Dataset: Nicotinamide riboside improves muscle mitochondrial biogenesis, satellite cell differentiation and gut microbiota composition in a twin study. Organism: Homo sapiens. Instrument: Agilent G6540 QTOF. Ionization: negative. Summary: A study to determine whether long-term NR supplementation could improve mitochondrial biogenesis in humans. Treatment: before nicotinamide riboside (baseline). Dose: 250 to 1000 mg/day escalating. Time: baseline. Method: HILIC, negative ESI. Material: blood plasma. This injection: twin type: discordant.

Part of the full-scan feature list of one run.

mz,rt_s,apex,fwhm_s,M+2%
1127.240,25,4.9e3,2,-
955.189,25,4.7e3,2,-
1191.252,25,4.4e3,2,-
985.233,25,4.2e3,2,-
1019.200,25,3.9e3,2,-
1083.212,25,3.7e3,2,-
1255.262,25,3.0e3,2,-
1147.226,25,3.0e3,2,-
1049.243,25,2.9e3,2,-
679.154,26,2.0e4,2,-
615.140,26,1.7e4,2,-
743.166,26,1.6e4,2,-
807.180,26,1.4e4,2,-
509.116,26,1.3e4,2,-
551.128,26,1.0e4,2,-
180.990,26,1.8e3,7,-
583.257,27,7.3e4,2,-
575.468,27,3.5e4,2,-
573.454,27,2.9e4,2,-
558.462,27,2.9e4,2,-
577.483,27,2.1e4,2,-
226.994,27,2.9e3,8,-
376.989,27,2.9e3,25,-
293.177,27,2.8e3,6,-
418.991,27,2.4e3,12,-
291.002,27,2.2e3,4,-
723.005,27,2.1e3,9,-
558.999,27,2.0e3,12,-
444.993,27,2.0e3,16,-
530.999,27,1.9e3,43,-
657.008,27,1.9e3,6,-
518.999,27,1.9e3,13,-
807.006,27,1.8e3,28,-
566.999,27,1.8e3,26,-
607.000,27,1.8e3,27,-
725.009,27,1.7e3,4,-
212.994,27,1.6e3,9,-
683.004,27,1.6e3,11,-
611.006,27,1.6e3,7,-
595.495,27,7.0e4,2,-
